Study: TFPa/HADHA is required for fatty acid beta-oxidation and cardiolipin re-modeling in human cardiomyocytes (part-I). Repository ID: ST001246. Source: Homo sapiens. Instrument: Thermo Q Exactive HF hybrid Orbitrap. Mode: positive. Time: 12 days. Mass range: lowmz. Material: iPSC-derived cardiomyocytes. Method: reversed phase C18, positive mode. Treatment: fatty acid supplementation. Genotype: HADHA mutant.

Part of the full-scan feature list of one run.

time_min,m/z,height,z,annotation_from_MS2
10.24,982.879,3.6e6,1,
10.25,994.879,6.7e6,1,
10.28,929.756,9.8e6,1,C59H102O6 [M+Na]+
10.29,822.754,7.5e7,1,TG 48:1; C51H96O6 [M+NH4]+
10.29,149.023,3.7e7,-,C8H5O3+
10.29,796.738,2.0e7,1,TG 46:0; C49H94O6 [M+NH4]+
10.29,892.832,6.5e6,1,
10.29,369.351,4.8e6,1,
10.29,827.710,3.7e6,-,
10.33,853.725,8.0e6,1,C53H98O6 [M+Na]+
10.34,848.770,1.7e8,1,TG 50:2; C53H98O6 [M+NH4]+
10.34,918.848,1.1e7,1,
10.34,932.863,3.3e6,1,
10.38,874.786,2.7e8,1,
10.38,944.864,1.7e7,1,
10.38,958.878,5.0e6,1,
10.39,900.801,2.0e8,1,
10.39,879.741,1.1e7,1,
10.39,970.879,1.0e7,1,
10.39,1002.848,6.7e6,1,TG 62:9; C65H108O6 [M+NH4]+
10.42,149.023,2.5e7,-,C8H5O3+
10.42,976.832,1.4e7,1,TG 60:8; C63H106O6 [M+NH4]+
10.43,905.757,9.1e6,1,
10.43,369.351,3.8e6,1,
10.48,163.133,3.7e6,-,
10.50,158.027,1.2e7,1,
10.51,149.023,2.9e7,-,C8H5O3+
10.54,931.772,9.9e6,1,C59H104O6 [M+Na]+
10.55,929.827,9.3e6,-,
10.55,996.895,8.8e6,1,
10.58,952.833,8.1e7,1,TG 58:6; C61H106O6 [M+NH4]+
10.58,1022.911,3.9e6,1,
10.58,957.788,5.5e6,1,C61H106NaO6+
10.60,149.023,2.9e7,-,C8H5O3+
10.60,163.133,3.4e6,-,
10.67,926.817,1.4e8,1,TG 56:5; C59H104O6 [M+NH4]+
10.67,149.023,3.3e7,-,C8H5O3+
10.67,978.848,1.7e7,1,TG 60:7; C63H108O6 [M+NH4]+
10.67,882.793,8.1e6,1,
10.67,908.807,4.5e6,1,
10.68,894.848,4.4e6,1,
10.70,824.770,6.9e7,1,
10.70,855.741,7.1e6,-,
10.73,876.801,5.7e8,1,TG 52:2; C55H102O6 [M+NH4]+
10.73,850.786,3.6e8,1,
10.73,369.351,2.6e7,1,C27H45+
10.73,946.879,2.5e7,1,
10.73,920.863,1.8e7,1,
10.73,905.826,1.5e7,1,
10.73,881.756,1.2e7,1,
10.73,973.899,8.9e6,-,
10.73,1004.863,6.6e6,1,TG 62:8; C65H110O6 [M+NH4]+
10.73,960.894,6.5e6,1,
10.73,219.196,5.9e6,2,
10.73,934.878,4.6e6,1,
10.73,577.518,4.5e6,1,
10.73,668.634,4.4e6,1,
10.73,212.692,3.9e6,2,
10.73,219.447,3.8e6,-,
10.73,219.203,3.5e6,2,
10.73,856.740,3.4e6,1,
10.76,902.817,2.9e8,1,TG 54:3; C57H104O6 [M+NH4]+
10.76,149.023,2.0e7,-,C8H5O3+
10.79,972.895,1.4e7,-,
10.79,907.772,1.0e7,1,C57H104O6 [M+Na]+
10.79,986.910,4.4e6,-,
10.79,974.901,3.9e6,-,
10.79,910.823,3.2e6,1,
10.85,930.839,2.1e7,1,
10.85,933.788,8.4e6,-,C59H106NaO6+
10.85,998.911,4.7e6,-,
10.87,928.833,9.2e7,1,TG 56:4; C59H106O6 [M+NH4]+
10.87,149.023,3.0e7,-,C8H5O3+
10.90,869.833,1.2e7,1,
10.90,934.790,5.3e6,-,
10.90,864.801,4.3e6,-,
10.90,999.914,3.8e6,-,
10.91,860.806,5.7e6,1,C55H102O5 [M+NH4]+
10.93,954.848,6.6e7,1,TG 58:5; C61H108O6 [M+NH4]+
10.93,959.804,6.8e6,1,C61H108NaO6+
10.93,834.791,4.9e6,1,C53H100O5 [M+NH4]+
10.93,980.864,1.5e7,1,TG 60:6; C63H110O6 [M+NH4]+
10.93,890.817,3.5e6,1,
10.95,149.023,3.3e7,-,C8H5O3+
10.97,910.823,4.5e6,1,C59H104O5 [M+NH4]+
11.02,149.023,4.5e7,1,C8H5O3+
11.02,301.141,6.3e6,1,
11.02,380.279,3.5e6,1,
11.03,1006.880,4.2e6,1,TG 62:7; C65H112O6 [M+NH4]+
11.10,878.817,2.5e8,1,TG 52:1; C55H104O6 [M+NH4]+
11.10,852.802,7.7e7,1,
11.10,948.895,1.4e7,1,
11.10,912.838,6.1e6,1,
11.10,883.772,6.1e6,1,C55H104O6 [M+Na]+
11.10,922.879,5.6e6,1,
11.10,962.910,4.6e6,1,
11.10,886.821,3.4e6,1,
11.13,904.833,2.3e8,1,TG 54:2; C57H106O6 [M+NH4]+
11.13,930.848,6.4e7,1,
11.13,974.911,1.2e7,1,
11.13,988.927,3.9e6,1,
11.14,909.788,8.1e6,1,C57H106O6 [M+Na]+
11.14,834.791,4.3e6,1,
11.18,860.806,4.0e6,1,C55H102O5 [M+NH4]+
11.20,149.023,3.4e7,-,C8H5O3+
11.21,369.352,1.1e7,1,C27H45+
11.21,367.336,1.0e7,1,
11.21,935.804,3.9e6,-,
11.21,722.681,3.4e6,1,
11.22,982.879,9.5e6,1,TG 60:5; C63H112O6 [M+NH4]+
11.23,158.027,1.0e7,1,
11.23,141.000,3.8e6,1,
11.26,862.822,1.6e7,1,C55H104O5 [M+NH4]+
11.26,836.807,1.4e7,1,C53H102O5 [M+NH4]+
11.26,956.864,2.5e7,1,TG 58:4; C61H110O6 [M+NH4]+
11.27,563.540,4.3e6,1,
11.27,961.820,3.5e6,1,C61H110NaO6+
11.34,149.023,3.7e7,-,C8H5O3+
11.35,131.162,3.5e6,-,
11.38,301.141,1.0e7,1,
11.40,131.162,3.4e6,-,
11.45,937.819,3.4e6,1,C59H110O6 [M+Na]+
11.45,914.854,3.3e6,-,
11.45,932.864,3.2e7,1,TG 56:2; C59H110O6 [M+NH4]+
11.45,911.803,5.6e6,-,
11.48,906.848,5.7e7,1,TG 54:1; C57H108O6 [M+NH4]+
11.48,880.833,3.0e7,1,TG 52:0; C55H106O6 [M+NH4]+
11.48,958.879,1.3e7,1,TG 58:3; C61H112O6 [M+NH4]+
11.48,885.788,3.3e6,-,C55H106O6 [M+Na]+
11.48,912.805,3.3e6,1,
11.48,976.926,3.3e6,1,
11.53,163.133,3.3e6,-,
11.55,149.023,3.8e7,-,C8H5O3+
11.55,984.895,5.6e6,1,TG 60:4; C63H114O6 [M+NH4]+
11.57,150.027,3.4e6,-,
11.60,161.132,5.1e6,1,C12H17+
11.60,243.211,4.6e6,1,C18H27+
11.60,147.117,3.4e6,1,
11.61,369.352,8.3e8,1,C27H45+
11.61,724.697,2.4e8,1,CE 22:1; C49H86O2 [M+NH4]+
11.61,1076.014,8.6e6,1,
11.61,729.652,1.8e7,1,
11.61,591.571,4.0e6,1,
11.64,864.838,2.0e7,1,C55H106O5 [M+NH4]+
11.64,838.822,7.0e6,1,C53H104O5 [M+NH4]+
11.64,890.853,4.7e6,1,C57H112NO5+
11.64,565.555,4.3e6,1,
11.68,149.023,4.1e7,-,C8H5O3+
11.71,149.023,3.8e7,-,C8H5O3+
11.71,131.162,3.4e6,-,
11.78,960.896,7.9e6,1,TG 58:2; C61H114O6 [M+NH4]+
11.78,935.883,5.1e6,-,
11.78,986.911,4.8e6,1,TG 60:3; C63H116O6 [M+NH4]+
11.81,149.023,5.2e7,-,C8H5O3+
11.81,908.864,7.8e6,1,TG 54:0; C57H110O6 [M+NH4]+
11.81,934.880,7.7e6,-,
11.85,301.141,1.0e7,1,
11.91,866.854,3.8e6,1,
11.92,369.352,4.2e6,1,C27H45+
11.98,988.927,4.9e6,1,TG 60:2; C63H118O6 [M+NH4]+
11.98,962.911,4.1e6,1,TG 58:1; C61H116O6 [M+NH4]+
12.08,149.023,5.5e7,-,C8H5O3+
12.08,158.027,1.1e7,-,
12.14,149.023,5.4e7,-,C8H5O3+
12.18,149.023,5.3e7,-,C8H5O3+
12.22,149.023,5.8e7,-,C8H5O3+
12.27,280.162,1.6e7,-,
12.27,150.027,5.3e6,-,
12.28,391.284,1.7e7,1,
12.28,367.267,3.9e6,-,
12.33,231.116,1.0e7,-,
12.34,478.389,7.6e6,1,
12.34,659.634,3.4e6,1,
12.35,369.352,6.1e7,1,C27H45+
12.35,1045.005,1.9e7,1,
12.35,1027.979,4.4e6,1,
12.35,1115.083,4.1e6,1,
12.35,1049.960,3.3e6,1,
12.38,214.090,1.7e8,1,
12.39,141.000,3.5e6,-,
12.44,149.023,6.0e7,-,C8H5O3+
12.48,131.162,5.2e6,-,
12.53,209.081,4.4e6,-,
12.53,191.070,3.6e6,1,C11H11O3+
12.54,149.023,6.0e7,-,C8H5O3+
12.57,279.159,9.7e7,-,
12.57,205.086,1.8e7,1,C12H13O3+
12.57,366.264,1.7e7,-,C21H36NO4+
12.57,380.280,6.5e6,-,C22H38NO4+
12.67,130.159,6.2e7,1,C8H20N+
12.67,131.162,5.6e6,-,
12.67,413.266,3.3e6,1,
12.68,301.141,1.4e7,1,
12.68,228.105,3.8e6,1,C11H18NO2S+
12.69,226.951,6.2e6,1,
12.71,186.058,2.7e7,1,
12.84,158.027,5.9e6,-,
12.89,158.027,6.2e6,-,
